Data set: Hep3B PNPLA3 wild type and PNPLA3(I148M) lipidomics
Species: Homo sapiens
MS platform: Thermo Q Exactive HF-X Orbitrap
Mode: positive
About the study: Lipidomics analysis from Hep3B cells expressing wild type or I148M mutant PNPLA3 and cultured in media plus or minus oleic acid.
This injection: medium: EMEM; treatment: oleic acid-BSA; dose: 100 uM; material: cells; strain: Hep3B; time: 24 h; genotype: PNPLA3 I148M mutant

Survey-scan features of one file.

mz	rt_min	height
1419.267	21.38	1.4e6
589.556	21.38	1.1e6
739.577	21.38	1.1e6
1619.465	21.38	9.3e5
1884.701	21.38	8.0e5
1567.433	21.38	7.2e5
1621.469	21.38	6.8e5
1028.917	21.38	6.6e5
674.619	21.38	6.6e5
708.609	21.38	6.4e5
619.566	21.39	5.4e6
746.658	21.39	3.4e6
942.848	21.39	2.0e6
1593.450	21.39	9.7e5
546.285	21.39	6.5e5
512.301	21.39	6.5e5
970.879	21.41	7.9e6
591.535	21.41	2.8e6
1793.648	21.41	1.9e6
864.797	21.41	1.2e6
496.421	21.41	9.7e5
786.600	21.41	9.6e5
927.042	21.41	9.0e5
732.550	21.41	8.8e5
1005.860	21.41	6.9e5
911.750	21.41	6.8e5
1051.915	21.41	6.6e5
948.858	21.42	5.8e6
913.762	21.42	3.7e6
996.895	21.42	3.2e6
1060.927	21.42	3.1e6
1767.634	21.42	1.8e6
1039.865	21.42	1.3e6
563.540	21.42	1.3e6
271.152	21.42	1.1e6
836.806	21.43	3.0e6
556.442	21.43	9.8e5
871.773	21.45	5.3e6
593.550	21.45	2.9e6
922.842	21.45	2.7e6
381.351	21.45	1.7e6
887.747	21.45	1.3e6
707.606	21.45	9.8e5
1079.945	21.45	7.9e5
504.041	21.45	7.4e5
1065.927	21.45	6.8e5
980.864	21.47	3.5e6
654.619	21.47	3.4e6
1317.218	21.47	1.7e6
1265.188	21.47	1.6e6
565.519	21.47	1.5e6
313.143	21.47	1.2e6
234.097	21.47	8.0e5
725.608	21.47	7.2e5
1291.203	21.48	7.1e6
215.179	21.48	8.4e5
1355.235	21.48	7.3e5
1381.251	21.50	6.6e6
749.621	21.50	5.0e6
989.849	21.50	1.8e6
765.595	21.50	1.4e6
287.273	21.50	1.2e6
282.279	21.50	1.2e6
979.810	21.51	7.4e6
950.266	21.51	5.1e6
967.612	21.51	4.9e6
1000.924	21.51	4.9e6
951.254	21.51	3.4e6
959.790	21.51	3.4e6
968.630	21.51	3.2e6
243.211	21.51	1.5e6
727.639	21.51	1.5e6
644.494	21.51	8.7e5
999.908	21.53	3.4e6
1926.743	21.53	3.2e6
1905.682	21.53	2.9e6
239.715	21.53	2.2e6
1691.469	21.53	2.2e6
239.722	21.53	2.0e6
1925.742	21.53	1.7e6
239.973	21.53	1.3e6
302.792	21.53	1.3e6
239.966	21.53	1.2e6
1072.007	21.53	1.2e6
969.648	21.53	1.1e6
1659.496	21.54	7.1e6
214.453	21.54	2.8e6
998.905	21.54	2.0e6
600.467	21.54	1.3e6
482.405	21.54	1.3e6
703.655	21.54	1.2e6
452.394	21.54	1.2e6
717.612	21.54	1.1e6
681.596	21.54	1.0e6
246.243	21.54	9.4e5
941.244	21.56	4.4e6
925.583	21.56	3.0e6
942.264	21.56	2.7e6
1879.669	21.56	2.6e6
208.298	21.56	1.4e6
233.469	21.56	1.2e6
663.639	21.56	1.1e6
924.596	21.57	4.2e6
770.681	21.57	3.2e6
233.218	21.57	1.7e6
205.407	21.57	1.2e6
246.101	21.57	1.0e6
953.794	21.59	7.0e6
687.631	21.59	3.8e6
1852.649	21.59	2.3e6
233.211	21.59	1.7e6
639.581	21.59	1.3e6
384.326	21.59	1.2e6
746.563	21.59	8.5e5
975.912	21.60	2.4e6
967.880	21.60	2.3e6
666.600	21.60	1.9e6
496.420	21.60	8.7e5
956.864	21.61	6.1e6
1826.636	21.61	1.8e6
226.965	21.61	8.1e5
408.368	21.61	6.7e5
898.914	21.63	2.9e6
914.887	21.63	2.7e6
949.896	21.63	2.6e6
274.274	21.63	2.3e6
915.903	21.63	1.8e6
899.906	21.63	1.7e6
584.473	21.63	1.1e6
850.785	21.63	8.1e5
226.959	21.63	7.7e5
927.778	21.64	5.4e6
570.458	21.64	1.9e6
700.607	21.64	1.7e6
1801.623	21.64	1.7e6
702.537	21.64	9.1e5
226.714	21.64	8.7e5
672.526	21.64	8.4e5
1769.648	21.66	8.6e6
1036.925	21.66	7.5e6
1079.947	21.66	8.8e5
990.850	21.66	7.9e5
644.494	21.66	6.8e5
901.763	21.67	4.4e6
937.865	21.67	3.9e6
922.874	21.67	2.8e6
551.503	21.67	2.5e6
888.531	21.67	1.2e6
873.236	21.67	1.1e6
679.634	21.67	7.3e5
537.535	21.67	6.1e5
1539.481	21.69	4.2e6
663.608	21.69	3.6e6
680.634	21.69	3.0e6
758.681	21.69	2.7e6
998.912	21.69	1.5e6
1352.296	21.69	1.5e6
391.284	21.69	1.2e6
313.143	21.69	8.9e5
285.242	21.69	6.8e5
708.610	21.69	6.5e5
1316.296	21.70	3.8e6
759.673	21.70	2.5e6
420.319	21.70	8.5e5
1331.227	21.72	2.7e6
249.257	21.72	1.2e6
1309.251	21.73	8.3e6
261.258	21.73	4.6e6
674.671	21.73	4.1e6
214.455	21.73	3.7e6
221.226	21.73	2.7e6
737.696	21.73	2.3e6
219.761	21.73	2.2e6
526.431	21.73	1.6e6
219.872	21.73	1.6e6
219.649	21.73	1.4e6
724.660	21.73	1.1e6
688.520	21.73	9.3e5
273.258	21.75	8.0e6
201.164	21.75	7.6e6
203.179	21.75	7.3e6
219.211	21.75	7.0e6
233.226	21.75	6.9e6
217.195	21.75	5.5e6
313.289	21.75	5.2e6
651.607	21.75	5.1e6
245.226	21.75	4.1e6
255.211	21.75	3.0e6
299.273	21.75	3.0e6
235.242	21.75	2.8e6
207.211	21.75	2.3e6
271.242	21.75	2.2e6
386.378	21.75	1.7e6
231.211	21.75	1.2e6
329.812	21.75	8.0e5
218.978	21.77	3.7e6
327.304	21.77	3.4e6
205.195	21.77	3.4e6
218.866	21.77	2.7e6
219.089	21.77	2.6e6
285.257	21.77	2.4e6
218.984	21.77	1.4e6
302.793	21.77	1.4e6
330.054	21.77	1.1e6
659.514	21.77	7.2e5
371.434	21.78	4.8e6
367.286	21.78	4.6e6
214.452	21.78	2.3e6
368.280	21.78	1.5e6
1306.324	21.78	1.5e6
372.446	21.78	1.2e6
1324.182	21.79	4.6e6
673.589	21.79	2.9e6
760.674	21.81	1.2e6
904.828	21.81	8.9e5
1062.942	21.82	8.1e6
1333.250	21.82	5.2e6
1276.193	21.82	3.0e6
724.605	21.82	2.7e6
998.911	21.82	2.5e6
664.457	21.82	1.9e6
391.284	21.82	1.4e6
273.185	21.82	1.1e6
726.691	21.82	1.1e6
681.484	21.82	1.0e6
877.804	21.82	7.6e5
1006.860	21.82	6.9e5
1300.262	21.84	4.8e6
1037.929	21.84	4.5e6
1957.830	21.84	1.5e6
723.511	21.84	1.4e6
1397.281	21.84	7.3e5
1272.155	21.85	3.1e6
1033.968	21.85	1.4e6
739.704	21.85	9.2e5
665.624	21.85	8.0e5
743.641	21.85	7.7e5
738.699	21.85	6.8e5
301.289	21.87	4.3e6
1034.911	21.87	3.8e6
683.655	21.87	2.9e6
1896.755	21.87	2.9e6
210.306	21.87	2.5e6
1290.209	21.87	2.3e6
210.418	21.87	1.8e6
210.195	21.87	1.8e6
993.936	21.87	1.6e6
864.839	21.87	1.1e6
210.201	21.87	8.8e5
210.424	21.87	7.9e5
1036.925	21.88	6.2e6
751.636	21.88	3.7e6
1937.777	21.88	1.3e6
1995.851	21.88	1.1e6
672.526	21.88	7.5e5
1313.195	21.88	7.3e5
1411.297	21.90	2.1e6
680.480	21.90	2.0e6
1005.857	21.90	1.1e6
977.907	21.91	3.7e6
1008.894	21.91	2.8e6
997.056	21.91	2.4e6
1716.563	21.91	2.3e6
1026.941	21.91	1.4e6
631.567	21.91	1.3e6
556.442	21.91	1.0e6
717.613	21.91	9.8e5
302.789	21.91	7.8e5
246.243	21.91	6.8e5
637.624	21.91	6.8e5
1955.788	21.93	7.6e6
1007.841	21.93	7.3e6
603.534	21.93	6.5e6
996.034	21.93	4.0e6
1028.959	21.93	4.0e6
1027.939	21.93	1.9e6
246.723	21.93	1.6e6
659.598	21.93	1.6e6
969.885	21.93	1.3e6
246.730	21.93	1.3e6
246.974	21.93	1.3e6
584.473	21.93	1.2e6
246.981	21.93	1.0e6
987.485	21.93	9.4e5
969.661	21.94	2.8e6
953.235	21.94	1.9e6
970.680	21.94	1.7e6
1000.915	21.94	1.3e6
1349.270	21.94	1.2e6
452.394	21.94	1.1e6
240.219	21.94	9.7e5
628.500	21.94	8.7e5
496.421	21.94	8.3e5
240.470	21.94	7.2e5
240.226	21.94	7.2e5
239.149	21.94	7.1e5
1903.758	21.96	6.0e6
577.519	21.96	5.2e6
683.609	21.96	4.2e6
665.655	21.96	3.9e6
952.245	21.96	2.7e6
482.405	21.96	1.2e6
384.326	21.96	1.2e6
512.416	21.96	1.1e6
644.494	21.96	9.5e5
981.823	21.97	4.6e6
371.368	21.97	2.9e6
718.646	21.97	2.5e6
1311.258	21.97	1.6e6
397.383	21.97	1.2e6
1626.515	21.97	1.1e6
681.595	21.97	8.2e5
1960.856	21.97	7.9e5
394.353	21.97	7.6e5
661.612	21.99	7.1e6
1321.249	21.99	4.1e6
1296.238	21.99	2.9e6
1335.266	21.99	2.7e6
1877.742	21.99	2.1e6
668.617	21.99	1.9e6
551.503	21.99	1.3e6
633.581	21.99	1.3e6
1599.497	21.99	1.2e6
656.634	21.99	8.9e5
746.563	21.99	8.0e5
684.658	21.99	7.2e5
682.654	22.00	8.3e6
1412.301	22.00	1.8e6
658.596	22.00	1.7e6
700.607	22.00	1.6e6
707.606	22.00	1.1e6
1068.953	22.00	7.1e5
1006.860	22.00	6.2e5
777.652	22.02	1.4e6
1437.313	22.02	1.1e6
719.649	22.02	1.1e6
1715.559	22.02	9.5e5
1017.879	22.02	8.6e5
1411.298	22.02	8.1e5
546.285	22.02	7.5e5
383.331	22.02	6.2e5
702.651	22.03	2.1e6
1027.913	22.03	8.8e5
1689.543	22.03	8.7e5
935.773	22.03	8.4e5
935.972	22.03	6.7e5
990.906	22.05	5.3e6
955.809	22.05	2.5e6
565.567	22.05	9.0e5
204.098	22.05	6.5e5
798.712	22.06	6.7e6
1064.958	22.06	4.3e6
540.447	22.06	1.2e6
1851.729	22.06	8.2e5
571.461	22.06	6.4e5
1038.941	22.08	5.1e6
699.604	22.08	3.3e6
635.597	22.08	2.8e6
704.630	22.08	1.6e6
607.566	22.08	1.5e6
1066.965	22.08	1.3e6
579.535	22.08	1.2e6
1826.715	22.08	9.3e5
352.246	22.08	9.1e5
1053.929	22.08	8.5e5
512.301	22.08	8.2e5
760.694	22.08	7.4e5
734.681	22.08	7.0e5
575.503	22.08	6.7e5
761.697	22.08	6.2e5
913.820	22.09	4.9e6
965.905	22.09	1.5e6
929.793	22.09	1.4e6
968.886	22.09	1.3e6
760.584	22.09	1.3e6
549.487	22.09	9.3e5
702.539	22.09	8.3e5
732.550	22.09	6.5e5
1005.884	22.11	2.3e6
1056.953	22.11	1.1e6
1024.927	22.11	8.5e5
786.601	22.11	7.6e5
1021.858	22.11	6.5e5
1295.235	22.12	2.9e6
1027.942	22.12	1.7e6
1030.938	22.14	1.2e6
979.867	22.15	2.4e6
722.681	22.15	1.8e6
1361.283	22.15	1.2e6
537.535	22.15	7.2e5
995.841	22.15	6.2e5
953.851	22.17	1.1e6
1090.974	22.18	3.2e6
675.627	22.20	6.6e5
745.657	22.24	8.0e6
1047.983	22.24	5.2e6
1380.248	22.24	4.5e6
663.454	22.24	4.2e6
1349.282	22.24	2.8e6
1358.271	22.24	2.5e6
